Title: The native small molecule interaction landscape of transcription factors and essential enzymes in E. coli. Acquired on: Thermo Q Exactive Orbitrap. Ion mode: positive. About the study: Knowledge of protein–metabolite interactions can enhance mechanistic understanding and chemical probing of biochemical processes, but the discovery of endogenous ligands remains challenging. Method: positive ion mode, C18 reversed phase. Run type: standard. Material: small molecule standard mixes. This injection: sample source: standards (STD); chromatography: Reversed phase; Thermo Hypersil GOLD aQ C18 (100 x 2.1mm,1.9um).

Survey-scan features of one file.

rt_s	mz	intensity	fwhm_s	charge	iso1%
564	664.671	6.4e4	9	-	-
564	628.499	4.4e4	37	-	-
564	257.099	4.4e4	10	-	-
564	341.194	3.4e4	15	-	-
565	281.295	2.7e5	11	1	18
565	309.326	2.1e5	10	1	23
565	603.522	1.7e5	11	1	39
565	706.494	1.7e5	9	1	64
565	633.604	8.3e4	7	-	-
565	327.336	7.3e4	11	-	-
565	339.251	4.4e4	21	-	-
565	318.957	4.3e4	9	-	-
565	221.154	3.9e4	14	-	-
566	660.489	1.7e5	9	1	56
566	650.656	1.6e5	9	-	-
566	666.687	1.3e5	12	-	-
566	648.562	1.1e5	20	-	-
566	608.568	7.0e4	16	-	-
566	642.603	6.3e4	9	-	-
566	579.547	6.1e4	12	-	-
566	291.157	4.8e4	21	-	-
566	223.132	4.7e4	14	-	-
566	601.527	4.7e4	11	-	-
566	195.101	4.4e4	18	-	-
566	585.532	4.4e4	5	-	-
566	441.246	3.8e4	7	-	-
566	257.151	3.4e4	4	-	-
567	276.946	4.7e4	18	-	-
567	907.954	4.2e4	14	-	-
568	381.317	7.3e4	10	-	-
568	780.943	6.6e4	21	-	-
568	644.494	5.9e4	72	-	-
568	307.152	4.8e4	31	-	-
568	499.827	4.7e4	36	-	-
568	434.169	4.3e4	7	-	-
568	207.174	4.3e4	4	-	-
568	784.935	3.9e4	8	-	-
569	730.352	2.1e5	8	1	37
569	908.258	6.8e4	4	-	-
569	790.403	4.2e4	6	-	-
569	310.236	4.0e4	7	-	-
569	221.190	3.7e4	33	-	-
570	906.259	5.8e4	5	-	-
570	218.920	5.3e4	7	-	-
570	439.231	4.7e4	56	-	-
570	367.209	4.4e4	24	-	-
572	327.289	4.3e4	11	-	-
572	312.097	3.9e4	18	-	-
574	614.568	4.6e4	13	-	-
575	591.496	2.4e5	11	1	43
575	551.503	1.6e5	11	1	39
575	430.914	1.6e5	4	-	-
575	158.964	1.5e5	4	-	-
575	875.971	4.5e4	17	-	-
575	291.230	4.1e4	58	-	-
576	397.311	3.7e4	5	-	-
576	625.237	3.1e4	12	-	-
577	411.199	3.8e4	7	-	-
577	846.937	3.1e4	10	-	-
578	591.583	2.3e5	20	1	44
580	577.519	5.2e4	6	-	-
582	613.565	9.2e4	21	-	-
583	617.512	8.9e4	10	-	-
583	577.568	6.7e4	10	-	-
583	790.403	3.3e4	17	-	-
584	584.562	4.6e4	19	-	-
584	181.085	4.5e4	5	-	-
588	569.568	3.7e4	11	-	-
590	224.986	3.4e4	16	-	-
591	197.118	3.5e4	12	-	-
593	411.200	3.3e4	11	-	-
594	397.311	3.7e4	12	-	-
